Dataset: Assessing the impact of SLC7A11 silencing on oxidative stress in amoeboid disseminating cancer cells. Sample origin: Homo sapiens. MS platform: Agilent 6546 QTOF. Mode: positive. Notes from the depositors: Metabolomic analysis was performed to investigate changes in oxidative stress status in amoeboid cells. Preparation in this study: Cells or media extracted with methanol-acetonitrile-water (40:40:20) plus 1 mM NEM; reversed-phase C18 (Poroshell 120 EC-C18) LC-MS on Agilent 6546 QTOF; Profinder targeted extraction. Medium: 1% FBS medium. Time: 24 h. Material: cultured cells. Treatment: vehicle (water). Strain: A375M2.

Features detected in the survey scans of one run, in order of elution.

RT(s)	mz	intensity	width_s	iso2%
70	572.857	9.2e3	59	-
71	588.824	1.8e4	68	-
71	136.061	7.1e3	49	-
71	427.826	7.0e3	66	-
73	764.786	9.5e3	54	-
74	406.853	6.9e3	12	-
75	594.840	7.7e3	37	-
77	948.746	7.1e3	16	-
77	772.791	5.9e3	7	-
78	136.931	8.3e3	111	-
80	780.753	6.1e3	45	-
81	220.934	3.2e4	106	-
82	418.877	8.9e3	94	-
83	604.791	8.9e3	112	-
84	201.101	1.2e4	69	-
85	418.864	7.0e3	8	-
86	396.884	1.1e4	84	-
86	786.767	7.0e3	54	-
87	632.787	6.0e3	43	-
88	610.806	1.0e4	79	-
91	788.756	6.6e3	11	-
92	412.861	3.3e4	108	-
93	618.798	7.3e3	37	-
95	396.890	9.0e3	11	-
96	406.852	1.2e4	90	-
101	196.916	1.3e4	102	-
101	418.865	6.9e3	14	-
102	810.726	5.6e3	73	-
103	618.798	5.6e3	46	-
104	380.865	1.0e4	29	-
104	626.771	6.5e3	88	-
105	218.949	9.8e3	16	-
107	410.817	5.9e3	95	-
108	199.935	5.8e3	27	-
108	198.962	5.7e3	66	-
110	394.851	5.6e3	112	-
114	220.943	5.6e3	77	-
116	318.898	7.0e3	63	-
116	634.765	5.7e3	82	-
120	212.879	1.3e4	78	-
120	440.860	5.7e3	90	-
123	444.799	7.2e3	73	-
124	202.924	1.5e4	110	-
126	240.921	5.9e3	76	-
127	271.916	7.3e3	73	-
127	418.866	6.7e3	22	-
128	230.889	2.0e4	78	-
128	109.943	1.9e4	83	-
131	218.889	1.0e4	78	-
134	456.826	9.5e3	69	-
134	436.821	7.3e3	79	-
136	278.906	3.5e4	95	-
138	396.897	6.4e3	44	-
139	296.916	1.3e4	88	-
142	118.927	7.5e3	109	-
143	510.826	1.1e4	76	-
143	126.936	7.9e3	41	-
143	352.873	7.2e3	62	-
143	418.867	6.4e3	27	-
143	326.868	6.3e3	35	-
143	246.945	6.1e3	11	-
144	430.850	7.3e3	32	-
145	356.892	5.6e3	53	-
146	302.891	3.1e4	77	-
146	226.896	9.8e3	62	-
147	117.931	1.2e4	51	-
148	116.941	2.7e4	112	-
148	356.883	9.6e3	79	-
148	252.871	5.7e3	68	-
148	610.809	5.6e3	13	-
149	258.881	8.1e3	59	-
150	304.886	7.3e3	65	-
150	197.923	6.4e3	54	-
151	102.925	3.3e4	114	-
151	214.927	1.6e4	89	-
151	450.811	8.6e3	72	-
152	298.869	1.5e4	54	-
152	236.910	5.7e3	6	-
154	428.828	2.3e4	92	8
154	380.867	1.2e4	61	-
154	218.949	7.5e3	7	-
155	434.844	1.5e4	87	-
156	242.916	8.5e3	80	-
157	588.823	8.5e3	17	-
157	334.863	6.3e3	61	-
160	574.826	5.8e3	10	-
162	218.909	8.2e3	102	-
162	246.944	5.7e3	9	-
163	257.896	6.4e3	8	-
164	118.947	1.3e4	14	-
164	217.913	8.7e3	13	-
164	494.849	7.2e3	9	-
164	416.871	5.9e3	14	-
165	396.873	1.6e4	9	-
165	298.901	8.7e3	11	-
165	216.950	7.4e3	12	-
165	397.872	6.4e3	8	-
165	208.908	5.8e3	14	-
165	236.886	5.6e3	5	-
166	111.957	1.3e4	12	-
